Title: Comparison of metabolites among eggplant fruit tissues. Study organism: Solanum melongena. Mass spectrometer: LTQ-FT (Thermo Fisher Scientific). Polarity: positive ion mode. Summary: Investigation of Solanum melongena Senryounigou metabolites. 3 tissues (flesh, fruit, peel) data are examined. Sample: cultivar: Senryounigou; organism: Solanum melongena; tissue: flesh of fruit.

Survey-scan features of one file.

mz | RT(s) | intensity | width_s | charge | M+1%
1139.523 | 3186 | 7.3e2 | 110 | - | -
378.016 | 3189 | 1.4e3 | 38 | - | -
436.283 | 3189 | 7.3e2 | 165 | - | -
1125.625 | 3189 | 6.4e2 | 32 | - | -
117.589 | 3189 | 4.9e2 | 64 | - | -
810.959 | 3189 | 4.6e2 | 26 | - | -
1120.786 | 3189 | 4.6e2 | 32 | - | -
1141.748 | 3189 | 4.5e2 | 24 | - | -
435.802 | 3192 | 5.9e2 | 73 | - | -
1119.655 | 3195 | 5.6e2 | 67 | - | -
1124.436 | 3195 | 5.5e2 | 140 | - | -
380.012 | 3195 | 4.8e2 | 47 | - | -
376.060 | 3195 | 3.9e2 | 26 | - | -
1119.866 | 3198 | 6.7e2 | 15 | - | -
379.049 | 3198 | 3.4e2 | 32 | - | -
871.650 | 3203 | 1.3e3 | 153 | - | -
376.019 | 3203 | 1.2e3 | 38 | - | -
1123.865 | 3203 | 7.1e2 | 35 | - | -
561.836 | 3203 | 5.6e2 | 134 | - | -
1141.710 | 3203 | 5.5e2 | 41 | - | -
559.342 | 3203 | 5.0e2 | 35 | - | -
561.801 | 3203 | 3.7e2 | 15 | - | -
435.775 | 3206 | 1.2e3 | 174 | - | -
569.806 | 3206 | 8.0e2 | 21 | - | -
569.828 | 3206 | 6.0e2 | 81 | 2 | 76
872.455 | 3206 | 4.6e2 | 44 | - | -
1123.405 | 3206 | 4.5e2 | 32 | - | -
1123.323 | 3206 | 4.3e2 | 61 | - | -
810.888 | 3206 | 3.7e2 | 20 | - | -
1125.711 | 3209 | 1.3e3 | 55 | - | -
1101.638 | 3209 | 7.4e2 | 52 | - | -
561.830 | 3209 | 6.5e2 | 99 | - | -
885.531 | 3209 | 4.6e2 | 29 | - | -
435.756 | 3212 | 4.6e2 | 12 | - | -
550.829 | 3215 | 4.4e2 | 23 | - | -
871.627 | 3218 | 2.9e3 | 197 | - | -
1133.708 | 3218 | 9.9e2 | 20 | - | -
873.609 | 3218 | 9.4e2 | 182 | - | -
1102.640 | 3218 | 5.7e2 | 59 | - | -
1124.871 | 3218 | 5.2e2 | 46 | - | -
117.589 | 3218 | 5.2e2 | 93 | - | -
570.308 | 3218 | 3.8e2 | 26 | - | -
1139.699 | 3221 | 1.9e3 | 179 | - | -
680.481 | 3221 | 9.4e2 | 52 | - | -
570.827 | 3221 | 6.5e2 | 26 | - | -
871.677 | 3221 | 6.3e2 | 32 | 1 | 79
1139.485 | 3221 | 5.1e2 | 163 | - | -
873.505 | 3221 | 4.5e2 | 20 | - | -
561.841 | 3223 | 6.8e2 | 132 | - | -
1103.672 | 3226 | 5.5e2 | 49 | - | -
378.010 | 3226 | 4.0e2 | 32 | - | -
378.016 | 3229 | 1.1e3 | 29 | - | -
1124.787 | 3229 | 9.5e2 | 26 | - | -
1125.561 | 3229 | 9.4e2 | 14 | - | -
1126.713 | 3229 | 6.9e2 | 44 | - | -
897.660 | 3229 | 5.4e2 | 15 | - | -
1120.696 | 3229 | 5.3e2 | 18 | - | -
898.631 | 3232 | 2.1e3 | 78 | - | -
1146.752 | 3232 | 5.9e2 | 29 | - | -
871.407 | 3232 | 4.2e2 | 43 | - | -
1141.619 | 3235 | 6.0e2 | 61 | - | -
235.168 | 3235 | 2.9e2 | 35 | - | -
378.040 | 3239 | 1.6e3 | 81 | - | -
518.340 | 3239 | 6.3e2 | 18 | - | -
1125.768 | 3239 | 5.6e2 | 32 | - | -
1102.715 | 3241 | 2.4e3 | 38 | - | -
1132.710 | 3241 | 1.6e3 | 32 | - | -
282.283 | 3241 | 1.3e3 | 23 | - | -
561.820 | 3241 | 1.3e3 | 258 | 2 | 70
871.452 | 3241 | 7.6e2 | 183 | - | -
897.571 | 3241 | 6.7e2 | 38 | - | -
1132.575 | 3241 | 6.4e2 | 23 | - | -
282.274 | 3244 | 1.1e3 | 18 | - | -
1039.487 | 3244 | 8.6e2 | 29 | - | -
1123.432 | 3244 | 8.4e2 | 84 | - | -
282.268 | 3244 | 7.9e2 | 17 | - | -
810.461 | 3244 | 6.3e2 | 46 | - | -
561.789 | 3244 | 5.4e2 | 113 | - | -
378.050 | 3244 | 5.2e2 | 67 | - | -
1118.597 | 3244 | 5.1e2 | 90 | 1 | 80
1124.764 | 3247 | 1.6e3 | 113 | - | -
236.184 | 3247 | 1.6e3 | 52 | - | -
694.496 | 3247 | 1.4e3 | 44 | - | -
377.023 | 3247 | 4.0e2 | 32 | - | -
282.271 | 3247 | 4.0e2 | 32 | - | -
283.284 | 3250 | 1.4e3 | 8 | - | -
811.918 | 3250 | 5.9e2 | 26 | - | -
750.523 | 3250 | 4.9e2 | 20 | - | -
1125.790 | 3250 | 3.6e2 | 29 | - | -
1125.745 | 3253 | 9.3e2 | 90 | - | -
236.180 | 3253 | 5.1e2 | 96 | - | -
607.265 | 3255 | 5.4e2 | 67 | - | -
561.800 | 3255 | 3.9e2 | 23 | - | -
1124.783 | 3258 | 1.2e3 | 12 | - | -
1120.757 | 3258 | 8.4e2 | 35 | - | -
562.337 | 3258 | 5.1e2 | 44 | - | -
1124.328 | 3258 | 3.8e2 | 32 | - | -
1038.485 | 3261 | 1.3e3 | 15 | - | -
609.268 | 3261 | 7.2e2 | 35 | - | -
726.506 | 3261 | 6.4e2 | 26 | - | -
1101.532 | 3261 | 6.2e2 | 120 | - | -
764.538 | 3264 | 1.1e3 | 67 | - | -
1126.716 | 3264 | 6.4e2 | 50 | - | -
1103.759 | 3264 | 6.0e2 | 44 | - | -
435.802 | 3264 | 5.6e2 | 26 | - | -
1141.706 | 3264 | 4.5e2 | 15 | - | -
378.016 | 3267 | 9.9e2 | 26 | - | -
1124.557 | 3270 | 1.7e3 | 361 | - | -
1126.686 | 3270 | 1.6e3 | 243 | - | -
1103.717 | 3270 | 1.4e3 | 26 | - | -
593.276 | 3270 | 7.4e2 | 12 | - | -
1123.901 | 3270 | 5.3e2 | 78 | - | -
871.676 | 3270 | 3.9e2 | 15 | - | -
745.594 | 3273 | 7.0e2 | 47 | - | -
235.168 | 3273 | 3.5e2 | 44 | - | -
1118.554 | 3276 | 8.0e2 | 17 | - | -
1102.580 | 3276 | 5.6e2 | 91 | - | -
117.589 | 3276 | 3.5e2 | 35 | - | -
1123.364 | 3276 | 3.2e2 | 20 | - | -
376.019 | 3279 | 1.4e3 | 99 | - | -
714.501 | 3279 | 1.3e3 | 41 | - | -
1428.097 | 3279 | 1.1e3 | 15 | 1 | 88
1121.731 | 3279 | 7.2e2 | 50 | - | -
885.585 | 3279 | 5.5e2 | 35 | - | -
566.362 | 3279 | 5.5e2 | 23 | 2 | 76
714.518 | 3282 | 2.0e3 | 32 | 1 | 61
378.038 | 3282 | 1.7e3 | 35 | - | -
714.483 | 3282 | 1.2e3 | 35 | 1 | 47
1146.755 | 3282 | 9.3e2 | 50 | 1 | 65
559.353 | 3282 | 8.1e2 | 80 | - | -
380.027 | 3282 | 6.7e2 | 26 | - | -
873.558 | 3282 | 6.3e2 | 91 | - | -
1101.608 | 3282 | 6.2e2 | 90 | 1 | 85
382.029 | 3282 | 6.2e2 | 64 | - | -
559.343 | 3282 | 6.0e2 | 79 | - | -
609.242 | 3282 | 4.7e2 | 46 | - | -
1133.879 | 3282 | 4.7e2 | 26 | - | -
1119.694 | 3285 | 2.2e3 | 81 | - | -
1101.638 | 3285 | 8.4e2 | 94 | - | -
1494.647 | 3285 | 8.0e2 | 20 | - | -
1118.650 | 3285 | 7.6e2 | 41 | - | -
1119.601 | 3285 | 5.6e2 | 15 | - | -
1124.761 | 3287 | 2.1e3 | 32 | - | -
379.039 | 3287 | 1.9e3 | 73 | - | -
714.585 | 3287 | 1.1e3 | 26 | 1 | 53
435.757 | 3287 | 4.0e2 | 67 | - | -
1489.083 | 3290 | 1.0e3 | 18 | 1 | 94
308.001 | 3290 | 7.8e2 | 76 | - | -
613.497 | 3290 | 7.1e2 | 26 | - | -
1102.836 | 3290 | 4.7e2 | 21 | - | -
566.851 | 3290 | 4.0e2 | 18 | - | -
775.536 | 3293 | 2.1e3 | 29 | 1 | 47
1132.791 | 3293 | 1.6e3 | 73 | 1 | 74
1133.834 | 3293 | 1.1e3 | 59 | - | -
1134.660 | 3293 | 7.0e2 | 26 | - | -
1133.617 | 3293 | 6.5e2 | 44 | - | -
1104.705 | 3293 | 5.8e2 | 35 | - | -
885.501 | 3293 | 5.3e2 | 18 | - | -
792.501 | 3293 | 4.8e2 | 29 | - | -
794.570 | 3296 | 9.1e2 | 35 | - | -
1132.568 | 3296 | 8.4e2 | 38 | - | -
1118.853 | 3296 | 5.1e2 | 12 | - | -
1383.815 | 3296 | 4.9e2 | 23 | - | -
1141.747 | 3296 | 4.8e2 | 61 | - | -
806.578 | 3299 | 1.7e3 | 29 | 1 | 71
1135.750 | 3299 | 1.5e3 | 56 | - | -
1123.787 | 3299 | 9.8e2 | 32 | - | -
613.457 | 3299 | 9.2e2 | 26 | - | -
792.521 | 3299 | 7.1e2 | 38 | 1 | 57
792.589 | 3299 | 6.4e2 | 29 | - | -
792.479 | 3299 | 6.2e2 | 35 | - | -
1102.643 | 3299 | 5.5e2 | 47 | - | -
1124.867 | 3299 | 4.7e2 | 53 | - | -
378.016 | 3302 | 1.0e3 | 32 | - | -
1103.720 | 3305 | 1.1e3 | 20 | - | -
871.433 | 3305 | 5.9e2 | 38 | - | -
377.992 | 3305 | 2.8e2 | 23 | - | -
569.828 | 3308 | 5.0e2 | 47 | - | -
642.211 | 3311 | 2.0e3 | 15 | - | -
1124.475 | 3311 | 6.6e2 | 106 | - | -
117.589 | 3311 | 4.2e2 | 41 | - | -
1120.696 | 3314 | 7.1e2 | 41 | - | -
1133.571 | 3314 | 6.1e2 | 50 | - | -
380.012 | 3314 | 3.5e2 | 26 | - | -
1134.711 | 3317 | 6.8e2 | 23 | - | -
1123.903 | 3317 | 5.6e2 | 115 | - | -
885.503 | 3317 | 5.1e2 | 41 | - | -
810.980 | 3317 | 4.1e2 | 35 | - | -
1123.737 | 3320 | 2.4e3 | 47 | - | -
1123.509 | 3320 | 2.4e3 | 622 | - | -
1123.587 | 3320 | 2.2e3 | 358 | - | -
1124.786 | 3320 | 1.0e3 | 65 | - | -
887.559 | 3320 | 6.2e2 | 59 | - | -
1125.597 | 3320 | 5.7e2 | 41 | - | -
842.602 | 3320 | 4.6e2 | 56 | - | -
1126.718 | 3323 | 7.7e2 | 21 | - | -
436.277 | 3323 | 5.3e2 | 42 | - | -
1102.605 | 3323 | 4.9e2 | 33 | - | -
561.779 | 3323 | 4.4e2 | 39 | - | -
378.040 | 3326 | 1.3e3 | 50 | - | -
842.694 | 3326 | 5.9e2 | 56 | - | -
304.640 | 3326 | 5.4e2 | 39 | - | -
810.944 | 3326 | 5.1e2 | 53 | - | -
1119.662 | 3326 | 4.9e2 | 35 | - | -
380.016 | 3326 | 3.5e2 | 39 | - | -
842.625 | 3329 | 6.4e2 | 44 | - | -
1119.632 | 3329 | 4.7e2 | 18 | - | -
842.723 | 3329 | 3.8e2 | 44 | - | -
1142.571 | 3329 | 3.5e2 | 26 | - | -
842.577 | 3329 | 3.4e2 | 33 | - | -
873.714 | 3331 | 7.6e2 | 53 | - | -
1118.657 | 3334 | 5.8e2 | 39 | - | -
378.015 | 3338 | 9.4e2 | 12 | - | -
843.627 | 3338 | 4.7e2 | 30 | - | -
810.373 | 3338 | 4.1e2 | 18 | - | -
1132.875 | 3340 | 7.2e2 | 108 | - | -
810.440 | 3340 | 5.2e2 | 18 | - | -
236.184 | 3343 | 1.2e3 | 21 | - | -
561.843 | 3343 | 6.9e2 | 56 | - | -
872.476 | 3343 | 6.1e2 | 66 | - | -
843.675 | 3346 | 2.5e3 | 59 | - | -
1141.618 | 3346 | 6.2e2 | 92 | - | -
570.325 | 3346 | 5.8e2 | 21 | 2 | 85
716.523 | 3349 | 8.9e2 | 118 | - | -
811.920 | 3349 | 7.7e2 | 65 | - | -
380.027 | 3349 | 4.1e2 | 24 | - | -
1103.720 | 3355 | 1.0e3 | 45 | - | -
1141.707 | 3355 | 6.6e2 | 51 | - | -
871.679 | 3355 | 4.9e2 | 59 | - | -
871.450 | 3355 | 3.7e2 | 27 | - | -
377.032 | 3355 | 3.1e2 | 42 | - | -
1123.939 | 3358 | 4.8e2 | 48 | - | -
810.397 | 3358 | 4.4e2 | 45 | - | -
1134.846 | 3358 | 3.1e2 | 24 | - | -
844.678 | 3361 | 6.5e2 | 62 | - | -
1123.818 | 3364 | 1.3e3 | 77 | - | -
810.444 | 3364 | 4.5e2 | 27 | - | -
236.187 | 3364 | 4.1e2 | 18 | - | -
1125.763 | 3367 | 5.6e2 | 27 | - | -
1119.632 | 3367 | 4.8e2 | 48 | - | -
1125.515 | 3370 | 8.9e2 | 104 | - | -
561.843 | 3370 | 5.9e2 | 30 | - | -
1139.525 | 3370 | 5.1e2 | 27 | 1 | 89
562.337 | 3370 | 3.0e2 | 30 | - | -
1125.598 | 3373 | 7.5e2 | 57 | - | -
873.554 | 3373 | 5.8e2 | 33 | - | -
235.190 | 3373 | 3.2e2 | 33 | - | -
1123.594 | 3376 | 2.0e3 | 47 | - | -
1124.787 | 3376 | 1.2e3 | 33 | - | -
1124.821 | 3376 | 1.1e3 | 21 | - | -
235.186 | 3376 | 8.4e2 | 24 | - | -
1123.865 | 3376 | 6.9e2 | 45 | - | -
1126.716 | 3376 | 6.7e2 | 21 | - | -
561.789 | 3376 | 5.1e2 | 110 | 2 | 97
436.277 | 3376 | 4.7e2 | 27 | - | -
379.044 | 3376 | 4.7e2 | 27 | - | -
1125.627 | 3379 | 9.1e2 | 24 | - | -
703.510 | 3379 | 6.2e2 | 54 | - | -
1102.717 | 3382 | 2.4e3 | 63 | - | -
609.266 | 3382 | 6.9e2 | 62 | - | -
872.653 | 3382 | 6.8e2 | 15 | - | -
380.027 | 3382 | 3.3e2 | 18 | - | -
1123.554 | 3385 | 2.4e3 | 622 | - | -
1124.512 | 3385 | 1.8e3 | 292 | - | -
1494.631 | 3385 | 8.9e2 | 36 | - | -
1123.471 | 3385 | 7.7e2 | 92 | - | -
1120.754 | 3385 | 7.1e2 | 27 | - | -
559.343 | 3385 | 6.6e2 | 18 | - | -
1119.557 | 3385 | 4.7e2 | 27 | - | -
1125.828 | 3385 | 4.6e2 | 15 | - | -
561.810 | 3385 | 4.2e2 | 21 | - | -
626.279 | 3385 | 3.8e2 | 27 | - | -
378.016 | 3388 | 9.6e2 | 26 | - | -
1124.438 | 3388 | 6.8e2 | 30 | - | -
562.339 | 3388 | 4.2e2 | 15 | - | -
1123.365 | 3388 | 3.9e2 | 30 | - | -
872.554 | 3391 | 1.2e3 | 12 | - | -
609.242 | 3391 | 5.0e2 | 27 | - | -
714.530 | 3394 | 8.4e2 | 15 | - | -
715.590 | 3397 | 5.5e2 | 15 | - | -
1139.700 | 3400 | 2.9e3 | 32 | - | -
1140.746 | 3400 | 2.4e3 | 11 | 1 | 28
1132.655 | 3400 | 2.2e3 | 11 | 1 | 67
1132.832 | 3400 | 2.1e3 | 11 | - | -
714.518 | 3400 | 2.0e3 | 17 | - | -
569.806 | 3400 | 1.1e3 | 14 | - | -
562.322 | 3400 | 9.2e2 | 41 | - | -
569.825 | 3400 | 9.0e2 | 14 | - | -
1133.575 | 3400 | 9.0e2 | 17 | - | -
715.577 | 3400 | 7.1e2 | 15 | - | -
714.572 | 3403 | 9.6e2 | 23 | - | -
1139.785 | 3405 | 5.1e2 | 80 | - | -
